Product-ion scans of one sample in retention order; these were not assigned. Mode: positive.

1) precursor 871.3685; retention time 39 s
<mz>453.164 454.170 455.166 456.169 457.172 871.372</mz>
<intensity>11 21 83 100 63 36</intensity>

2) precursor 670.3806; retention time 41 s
<mz>119.084 152.060 165.069 166.077 167.085 256.169 415.211 432.238 438.196 670.374</mz>
<intensity>4 3 4 2 88 100 21 8 2 22</intensity>

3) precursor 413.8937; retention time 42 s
<mz>69.035 119.083 396.295</mz>
<intensity>5 34 100</intensity>

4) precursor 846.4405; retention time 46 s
<mz>119.086 135.080 281.138 415.209 432.236 846.438</mz>
<intensity>12 3 7 100 33 12</intensity>

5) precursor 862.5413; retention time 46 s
<mz>119.085 135.080 281.138 415.211 431.315 432.238 432.317 845.517 862.546</mz>
<intensity>11 2 6 100 4 33 3 6 13</intensity>

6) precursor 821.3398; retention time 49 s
<mz>407.138 407.181 437.193 453.166 821.342</mz>
<intensity>10 6 14 100 13</intensity>

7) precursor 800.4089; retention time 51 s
<mz>119.084 135.080 281.139 313.118 369.181 386.208 397.202 415.211 432.236 800.409</mz>
<intensity>14 3 6 13 48 24 3 100 31 25</intensity>

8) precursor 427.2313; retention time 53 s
<mz>59.062 59.085 89.057 119.086 363.314 363.332 373.303 391.312 409.324 410.299 410.320 427.235</mz>
<intensity>44 1 1 2 2 1 1 1 4 1 4 100</intensity>

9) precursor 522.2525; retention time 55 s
<mz>260.991 337.021 393.086 449.147 466.173 505.212</mz>
<intensity>6 13 40 100 2 7</intensity>

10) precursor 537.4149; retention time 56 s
<mz>223.170 224.171 345.272 372.945 403.275 406.294 455.168 465.369 466.377 477.293 484.386 501.392 502.396 519.398 520.222 520.375 520.397 537.413</mz>
<intensity>12 14 9 9 10 11 31 13 15 42 37 15 100 52 23 12 15 92</intensity>

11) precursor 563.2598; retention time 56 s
<mz>59.062 148.081 387.188 459.174 503.128 503.301 521.301 527.090 563.263</mz>
<intensity>17 1 1 2 3 11 1 1 100</intensity>

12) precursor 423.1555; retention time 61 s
<mz>175.015 256.960 293.026 302.207 349.097 350.082 350.101 377.307 405.180 406.155 423.155</mz>
<intensity>1 3 4 3 7 1 8 2 5 13 100</intensity>

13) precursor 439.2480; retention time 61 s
<mz>115.057 119.084 133.066 177.120 214.951 218.196 223.165 245.226 256.961 261.106 263.130 403.302 404.340 421.290 421.323 421.337 421.362 422.355</mz>
<intensity>10 100 16 12 17 14 7 15 38 46 8 19 38 10 41 19 19 41</intensity>

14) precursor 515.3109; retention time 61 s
<mz>59.063 100.112 173.081 261.115 416.218 455.167 455.311 497.311 497.365 498.392 513.660 515.314</mz>
<intensity>13 1 1 1 1 1 3 1 2 2 1 100</intensity>

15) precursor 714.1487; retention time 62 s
<mz>251.127 385.195 537.114 610.135 654.126 672.135 714.146</mz>
<intensity>3 3 3 26 100 51 100</intensity>

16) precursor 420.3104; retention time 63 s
<mz>85.029 129.072 171.111 177.120 217.158 281.019 284.979 313.003 322.994 325.038 325.051 347.101 385.148 385.256 385.304 403.139 403.189 420.310</mz>
<intensity>6 2 1 2 1 3 2 6 2 5 1 3 3 6 2 3 7 100</intensity>

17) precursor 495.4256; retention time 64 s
<mz>59.063 184.069 185.080 367.311 374.949 421.232 432.335 435.146 435.173 435.223 437.369 441.383 459.333 459.396 460.337 477.309 478.354 495.427</mz>
<intensity>12 6 4 2 10 5 5 6 1 1 23 7 5 1 11 1 14 100</intensity>

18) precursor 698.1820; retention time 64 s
<mz>498.155 521.138 594.164 638.156 656.171 698.178</mz>
<intensity>2 21 22 100 42 59</intensity>

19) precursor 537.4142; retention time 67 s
<mz>279.231 389.341 406.311 450.143 466.381 477.282 477.312 479.188 479.205 483.379 484.376 484.394 501.392 502.396 519.401 520.243 520.406 537.408</mz>
<intensity>13 13 15 10 13 20 10 11 11 17 21 15 59 82 100 25 29 100</intensity>

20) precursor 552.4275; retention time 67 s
<mz>137.069 223.167 274.268 274.281 277.214 279.232 345.277 363.281 391.292 397.315 463.350 471.377 481.358 489.393 492.287 499.381 517.387 535.399</mz>
<intensity>9 11 6 8 8 14 22 25 9 5 6 11 7 12 6 39 100 83</intensity>

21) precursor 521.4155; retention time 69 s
<mz>59.064 219.203 230.243 249.185 279.224 365.313 373.261 391.359 418.211 448.176 467.391 485.370 485.405 503.390 503.414 504.230 504.310 521.418</mz>
<intensity>7 8 6 6 9 7 11 34 8 20 20 4 13 9 43 100 34 87</intensity>

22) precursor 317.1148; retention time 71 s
<mz>95.087 98.976 196.960 214.948 241.101 242.110 245.236 246.226 256.962 258.267 264.239 272.123 274.978 282.249 299.138 299.243 300.264 317.113</mz>
<intensity>6 10 25 19 9 6 7 9 93 8 12 8 35 44 29 8 25 100</intensity>

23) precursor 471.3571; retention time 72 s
<mz>59.062 413.303 417.379 418.345 435.377 436.350 471.351</mz>
<intensity>100 2 3 2 2 6 99</intensity>

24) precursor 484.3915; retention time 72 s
<mz>88.113 133.091 149.129 263.237 279.232 291.230 319.257 327.205 389.345 403.358 407.354 413.341 421.364 431.350 449.325 449.364 467.371 484.389</mz>
<intensity>18 6 6 6 8 7 5 6 9 27 6 27 19 54 8 44 100 57</intensity>

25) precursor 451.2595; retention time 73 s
<mz>161.130 214.170 227.185 236.170 380.300 397.045 398.313 415.318 415.354 416.322 433.362 434.144 434.334 451.259</mz>
<intensity>3 4 2 3 3 3 83 2 2 23 2 4 2 100</intensity>

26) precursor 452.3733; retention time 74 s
<mz>135.116 147.115 149.136 161.133 175.149 193.155 215.180 239.151 257.227 263.197 317.245 389.308 399.322 417.317 417.335 434.357 435.335 452.372</mz>
<intensity>5 3 5 5 3 3 8 4 3 3 3 3 100 14 6 7 12 56</intensity>

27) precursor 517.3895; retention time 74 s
<mz>104.987 282.248 328.252 379.267 393.273 403.291 455.791 457.214 457.269 457.293 481.351 499.380 499.506 517.385</mz>
<intensity>1 2 4 1 2 3 3 1 36 3 6 3 1 100</intensity>

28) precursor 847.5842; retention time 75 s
<mz>435.286 453.297 847.581</mz>
<intensity>100 10 80</intensity>

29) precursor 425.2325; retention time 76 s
<mz>59.064 99.042 119.092 133.065 135.081 150.029 159.113 177.128 233.119 249.109 291.160 351.097 365.222 389.341 390.311</mz>
<intensity>3 7 2 100 13 3 9 6 14 25 71 17 4 9 13</intensity>

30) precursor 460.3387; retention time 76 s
<mz>99.044 119.085 133.064 135.079 141.090 159.116 177.126 231.101 233.117 249.111 291.159 309.170 383.187 419.178 419.312 425.232 437.320 460.336</mz>
<intensity>5 3 78 5 5 3 5 22 12 100 19 30 5 9 100 14 39 11</intensity>

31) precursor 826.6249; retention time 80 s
<mz>413.304 414.308</mz>
<intensity>100 92</intensity>

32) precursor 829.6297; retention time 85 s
<mz>413.303 414.307 415.321 491.371 829.624</mz>
<intensity>100 5 17 4 17</intensity>

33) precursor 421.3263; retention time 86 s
<mz>133.064 146.982 180.980 198.958 257.002 287.147 300.974 314.017 326.040 338.964 361.165 361.185 362.240 385.292 385.309 403.330 404.229 421.327</mz>
<intensity>2 1 2 4 3 1 4 3 12 4 5 15 1 7 5 13 3 100</intensity>

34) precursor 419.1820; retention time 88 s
<mz>123.035 129.069 133.084 135.112 137.055 145.104 149.021 173.065 256.968 318.191 326.708 378.176 384.322 401.315 401.339 402.327 419.181</mz>
<intensity>1 3 6 3 1 1 4 2 1 8 3 3 3 4 1 7 100</intensity>

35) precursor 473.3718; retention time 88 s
<mz>59.061 392.369 402.351 412.997 414.309 415.307 455.281 456.239 473.365</mz>
<intensity>91 2 2 2 6 3 2 2 100</intensity>

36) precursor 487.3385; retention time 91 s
<mz>245.150 247.164 263.161 265.172 292.234 310.245 321.233 367.193 368.349 392.362 398.349 406.365 416.361 433.361 434.369 452.378 470.394 487.340</mz>
<intensity>16 4 9 7 5 3 6 4 3 3 4 3 29 3 36 7 59 100</intensity>

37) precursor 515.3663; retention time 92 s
<mz>59.061 119.091 175.146 199.174 237.105 281.249 299.261 437.269 438.262 444.389 455.280 473.287 479.347 480.410 497.360 498.359 498.416 515.371</mz>
<intensity>1 2 1 2 1 3 3 17 1 1 13 4 1 2 5 4 1 100</intensity>

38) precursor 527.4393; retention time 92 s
<mz>59.062 59.085 184.074 328.202 467.291 483.174 509.394 510.388 510.415 527.433</mz>
<intensity>33 2 3 5 1 12 2 2 3 100</intensity>

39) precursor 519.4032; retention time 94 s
<mz>146.980 239.175 249.178 256.960 313.275 314.276 398.981 399.244 405.335 459.243 459.253 460.253 465.358 483.382 501.381 501.403 502.332 519.396</mz>
<intensity>12 4 9 7 6 18 6 6 6 15 6 48 7 12 18 9 11 100</intensity>

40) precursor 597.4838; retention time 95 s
<mz>59.062 184.069 219.171 334.162 437.270 455.281 496.339 515.305 515.318 525.459 533.325 537.283 537.356 555.284 555.305 556.315 561.489 579.336</mz>
<intensity>78 11 13 5 11 13 25 7 6 6 6 100 20 35 5 14 8 6</intensity>

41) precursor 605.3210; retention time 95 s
<mz>59.062 261.120 291.107 292.115 307.100 309.121 321.124 425.157 485.290 545.316 587.393 588.406 588.443 605.318</mz>
<intensity>9 7 5 4 3 7 6 3 12 6 5 4 9 100</intensity>

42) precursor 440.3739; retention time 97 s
<mz>88.111 180.988 233.221 257.186 307.253 310.998 363.316 367.061 369.317 377.338 387.322 399.240 405.334 422.356 423.098 423.124 423.343 440.375</mz>
<intensity>9 5 6 9 6 28 12 71 18 8 100 8 95 6 14 50 29 46</intensity>

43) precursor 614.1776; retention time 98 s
<mz>496.150 554.357 555.167 561.473 561.493 578.363 578.469 578.493 579.475 596.430 596.499 612.485 614.181</mz>
<intensity>2 1 14 3 1 1 1 2 1 1 1 1 100</intensity>

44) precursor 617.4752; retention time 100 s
<mz>499.154 514.187 544.143 557.154 557.355 558.166 599.449 615.229 617.469</mz>
<intensity>3 2 3 2 3 42 2 4 100</intensity>

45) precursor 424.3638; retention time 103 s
<mz>89.060 133.085 151.095 177.112 195.122 239.148 407.335</mz>
<intensity>15 27 3 7 4 100 41</intensity>

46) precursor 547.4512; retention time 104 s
<mz>104.108 184.073 305.264 322.278 323.276 461.205 487.304 529.343 529.420 547.450</mz>
<intensity>1 5 3 1 64 1 3 3 2 100</intensity>

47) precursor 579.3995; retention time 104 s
<mz>59.063 117.009 263.143 281.139 337.193 337.210 355.216 373.227 478.185 519.308 543.473 549.161 561.265 561.332 561.371 561.478 562.401 579.395</mz>
<intensity>2 1 1 1 1 1 11 5 1 2 1 3 1 1 1 1 1 100</intensity>

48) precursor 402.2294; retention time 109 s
<mz>67.058 85.030 127.113 133.063 165.026 193.046 282.176 336.293 341.179 342.198 343.195 343.273 344.196 353.332 361.201 385.317 385.343</mz>
<intensity>2 7 3 3 2 4 5 2 3 3 100 5 4 7 3 2 4</intensity>

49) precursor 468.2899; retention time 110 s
<mz>89.060 133.086 177.112 195.121 221.139 239.149 283.175 405.360 415.355 433.363 451.362 468.290</mz>
<intensity>14 26 14 3 2 5 100 3 5 5 40 38</intensity>

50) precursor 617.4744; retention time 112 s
<mz>133.085 417.265 418.260 499.157 557.164 557.355 558.164 581.442 599.465 615.497 617.472</mz>
<intensity>1 1 1 2 1 1 10 1 5 2 100</intensity>

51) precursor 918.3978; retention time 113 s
<mz>502.340 510.357 521.140 594.147 594.174 616.163 638.155 638.404 638.431 656.167 918.392</mz>
<intensity>1 2 3 2 4 1 47 1 1 23 100</intensity>

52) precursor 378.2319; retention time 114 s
<mz>249.063 249.074 256.964 257.964 274.975 305.129 319.194 337.200 337.209 361.306 378.235</mz>
<intensity>4 2 4 12 5 7 100 13 7 4 14</intensity>

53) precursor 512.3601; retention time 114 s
<mz>133.085 184.073 185.077 186.077 291.274 317.242 327.201 393.374 417.373 423.362 431.387 441.372 459.386 477.390 494.335 494.355 495.402 512.360</mz>
<intensity>5 33 15 15 4 5 13 6 5 5 7 18 20 32 6 6 64 100</intensity>

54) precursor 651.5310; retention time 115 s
<mz>59.061 184.075 355.216 370.202 467.152 531.333 589.268 589.282 591.147 591.258 595.267 634.182 634.346 651.528</mz>
<intensity>16 1 2 5 1 3 5 4 5 3 4 5 4 100</intensity>

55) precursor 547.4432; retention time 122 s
<mz>59.062 119.084 267.215 323.278 415.309 443.316 487.281 487.307 488.267 491.209 505.315 529.428 545.520 547.443</mz>
<intensity>100 2 4 14 2 22 3 21 3 3 6 7 4 62</intensity>

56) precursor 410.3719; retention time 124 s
<mz>59.063 369.209 393.273 410.373</mz>
<intensity>50 5 4 100</intensity>

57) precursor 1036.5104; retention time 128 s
<mz>119.086 263.128 307.118 397.198 411.178 506.360 531.273 548.300 1036.510</mz>
<intensity>4 2 2 6 3 11 100 47 29</intensity>

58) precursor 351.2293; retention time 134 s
<mz>89.060 90.064 107.069 133.086 134.088 151.095 152.099 310.164 310.173 334.301</mz>
<intensity>21 5 2 4 4 100 55 9 3 37</intensity>

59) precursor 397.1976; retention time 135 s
<mz>91.062 117.071 119.084 133.066 196.125 270.231 287.241 288.234 295.194 296.195 313.203 314.202 314.216 315.153 356.212 374.232 397.202</mz>
<intensity>3 13 57 2 5 6 6 5 33 100 10 24 5 2 13 5 49</intensity>

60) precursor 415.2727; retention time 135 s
<mz>119.085 295.194 296.198 313.205 355.217 373.223</mz>
<intensity>2 100 2 25 24 4</intensity>

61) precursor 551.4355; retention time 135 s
<mz>59.062 119.084 120.088 121.090 133.065 135.078 237.163 238.166 264.124 295.195 309.127 310.134 313.206 400.213 414.173 533.265 534.282 551.432</mz>
<intensity>2 17 16 4 5 5 5 2 2 100 6 6 36 5 3 5 93 84</intensity>

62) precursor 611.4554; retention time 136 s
<mz>277.217 278.214 279.229 280.234 295.193 296.231 298.246 313.204 355.217 404.359 462.369 522.438 540.450 551.432 558.461 569.446 576.468 594.477</mz>
<intensity>7 5 16 13 100 4 4 30 15 10 4 5 4 92 27 11 66 56</intensity>

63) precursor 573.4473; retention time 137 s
<mz>184.071 256.973 274.977 289.146 317.188 453.184 454.187 459.341 471.197 513.201 513.307 513.334 519.412 532.175 537.439 555.403 555.433 573.439</mz>
<intensity>3 1 1 1 1 48 3 2 15 3 2 7 2 3 1 2 12 100</intensity>

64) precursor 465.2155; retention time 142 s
<mz>119.083 131.086 220.125 223.146 225.072 235.147 237.162 251.140 281.107 293.303 331.147 345.208 361.202 405.227 424.320 447.305 448.355 465.219</mz>
<intensity>7 7 50 23 8 100 16 8 9 15 97 58 11 17 6 8 7 22</intensity>

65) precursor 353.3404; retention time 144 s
<mz>59.062 109.103 123.117 149.019 308.301 336.290</mz>
<intensity>6 13 12 14 6 100</intensity>

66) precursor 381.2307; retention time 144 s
<mz>321.208 322.211 339.219 381.234</mz>
<intensity>100 3 17 10</intensity>

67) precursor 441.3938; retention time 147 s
<mz>321.210 322.214 339.219 381.232 399.244 405.371</mz>
<intensity>100 3 16 19 2 5</intensity>

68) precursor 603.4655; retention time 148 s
<mz>291.111 321.211 322.270 323.275 339.224 559.220 603.467</mz>
<intensity>4 99 4 8 14 4 100</intensity>

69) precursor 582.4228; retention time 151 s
<mz>104.107 184.073 241.096 242.099 283.106 284.109 487.270 506.359 522.693 524.369 547.441 565.439 582.429</mz>
<intensity>2 13 3 2 6 6 2 6 4 100 4 3 14</intensity>

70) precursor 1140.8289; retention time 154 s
<mz>487.277 504.301 525.176 546.350 581.237 637.296 974.969 1140.832</mz>
<intensity>5 4 4 100 6 5 2 70</intensity>

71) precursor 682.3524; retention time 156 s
<mz>104.108 503.244 506.294 525.182 562.319 581.240 622.196 622.336 637.305 652.292 659.266 659.289 682.360</mz>
<intensity>1 1 1 2 1 9 1 20 20 1 1 1 100</intensity>

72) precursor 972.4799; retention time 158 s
<mz>525.179 581.241 637.302 638.308 654.329 972.481</mz>
<intensity>2 16 100 5 33 24</intensity>

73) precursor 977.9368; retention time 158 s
<mz>637.303 638.309 659.286 659.789 660.291 977.939</mz>
<intensity>4 2 72 4 30 100</intensity>

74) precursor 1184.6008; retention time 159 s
<mz>119.085 397.201 411.178 531.273 548.298 637.304 654.330 1184.597</mz>
<intensity>3 5 3 100 11 7 2 41</intensity>

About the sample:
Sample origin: Homo sapiens
Clinical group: Coats disease
Data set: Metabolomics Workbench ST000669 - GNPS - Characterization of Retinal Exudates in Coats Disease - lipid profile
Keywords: Metabolomics Workbench, ST000669, MS analysis
